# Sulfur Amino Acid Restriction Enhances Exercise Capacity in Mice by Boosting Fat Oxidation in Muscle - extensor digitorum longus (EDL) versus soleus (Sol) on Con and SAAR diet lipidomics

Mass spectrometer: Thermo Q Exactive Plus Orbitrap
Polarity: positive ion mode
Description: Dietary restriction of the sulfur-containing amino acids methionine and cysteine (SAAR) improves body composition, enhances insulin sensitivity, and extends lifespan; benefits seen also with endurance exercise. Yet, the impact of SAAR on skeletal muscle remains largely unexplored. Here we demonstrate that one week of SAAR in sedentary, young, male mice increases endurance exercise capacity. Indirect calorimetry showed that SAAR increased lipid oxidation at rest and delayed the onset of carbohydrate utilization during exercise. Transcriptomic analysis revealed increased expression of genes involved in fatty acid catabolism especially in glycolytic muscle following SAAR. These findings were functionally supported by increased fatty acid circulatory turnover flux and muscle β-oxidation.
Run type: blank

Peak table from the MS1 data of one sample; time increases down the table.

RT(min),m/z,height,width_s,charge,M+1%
13.61,362.216,4.1e4,9,-,-
13.63,721.620,8.7e4,9,-,-
13.63,647.569,4.7e4,21,-,-
13.66,981.858,1.7e5,17,1,59
13.66,798.743,9.0e4,19,1,60
13.66,627.286,7.5e4,9,-,-
13.66,654.258,7.0e4,6,-,-
13.66,689.981,5.7e4,30,-,-
13.66,420.318,5.6e4,41,-,-
13.68,516.425,1.8e5,13,1,26
13.68,817.756,5.7e4,20,-,-
13.68,423.177,5.0e4,17,-,-
13.68,566.280,4.2e4,13,-,-
13.71,517.255,9.7e4,291,-,-
13.71,429.239,4.7e4,10,-,-
13.73,385.345,9.2e4,7,-,-
13.73,726.706,7.2e4,130,-,-
13.73,642.342,5.5e4,43,-,-
13.75,651.567,1.6e5,10,1,50
13.75,540.534,9.9e4,10,-,-
13.75,694.459,8.4e4,10,-,-
13.75,812.759,7.6e4,10,-,-
13.75,800.587,6.6e4,10,-,-
13.75,721.584,5.7e4,98,-,-
13.75,437.446,5.5e4,14,-,-
13.75,689.018,5.1e4,9,-,-
13.75,419.225,4.8e4,9,-,-
13.75,766.531,4.1e4,10,-,-
13.78,427.377,9.8e4,19,-,-
13.78,449.359,8.1e4,17,-,-
13.78,277.179,4.9e4,17,-,-
13.78,603.607,4.3e4,7,-,-
13.78,716.647,4.1e4,11,-,-
13.78,283.282,3.7e4,16,-,-
13.78,846.754,3.3e4,17,-,-
13.80,502.446,7.6e4,10,-,-
13.80,610.183,5.6e4,30,-,-
13.80,628.499,4.7e4,19,-,-
13.80,469.424,4.5e4,7,-,-
13.80,831.773,4.5e4,7,-,-
13.83,518.258,3.8e4,14,-,-
13.83,474.305,3.3e4,20,-,-
13.85,806.567,1.4e5,10,1,56
13.85,738.485,5.2e4,9,-,-
13.85,948.718,4.2e4,13,-,-
13.85,740.597,4.2e4,20,-,-
13.85,362.216,4.0e4,23,-,-
13.87,966.866,7.3e4,13,-,-
13.87,507.401,5.9e4,10,-,-
13.87,394.177,5.5e4,30,-,-
13.87,706.327,4.8e4,17,-,-
13.87,719.619,4.5e4,10,-,-
13.90,467.408,1.4e5,11,-,-
13.90,758.568,1.1e5,10,-,-
13.90,982.889,6.3e4,7,-,-
13.90,355.299,6.1e4,17,-,-
13.90,312.325,5.9e4,14,-,-
13.90,602.353,5.1e4,24,-,-
13.90,848.734,4.4e4,11,-,-
13.92,904.691,6.3e4,74,-,-
13.94,651.343,2.4e5,11,1,43
13.94,399.364,9.6e4,33,-,-
13.94,411.365,7.0e4,66,-,-
13.94,460.362,5.7e4,13,-,-
13.94,792.737,4.2e4,23,-,-
13.97,476.306,5.1e4,11,-,-
13.97,751.738,4.8e4,16,-,-
13.97,486.469,4.3e4,20,-,-
13.99,780.790,2.1e5,13,1,45
13.99,266.255,6.9e4,46,-,-
13.99,321.239,3.9e4,23,-,-
14.01,666.640,1.1e5,13,-,-
14.01,767.407,6.1e4,16,-,-
14.04,907.843,7.3e4,11,-,-
14.04,423.364,5.6e4,51,-,-
14.06,695.643,2.3e5,10,-,-
14.06,441.393,6.0e4,16,-,-
14.06,701.025,5.6e4,100,-,-
14.06,694.459,5.5e4,16,-,-
14.06,334.185,4.7e4,20,-,-
14.06,372.346,3.4e4,10,-,-
14.09,796.711,1.1e5,16,-,-
14.09,809.722,9.1e4,11,-,-
14.09,764.536,6.2e4,16,-,-
14.09,478.367,4.8e4,10,-,-
14.09,527.434,4.1e4,7,-,-
14.09,528.462,4.1e4,7,-,-
14.09,329.156,3.6e4,10,-,-
14.11,723.380,1.5e5,13,1,44
14.11,830.770,1.3e5,24,1,60
14.11,658.524,9.4e4,11,-,-
14.11,662.231,8.4e4,11,-,-
14.11,438.227,5.2e4,21,-,-
14.11,261.148,4.8e4,23,-,-
14.11,648.425,4.3e4,9,-,-
14.13,758.676,4.1e4,13,-,-
14.13,464.430,3.8e4,13,-,-
14.16,456.104,7.9e4,7,-,-
14.16,875.762,5.4e4,80,-,-
14.18,454.108,1.1e5,11,-,-
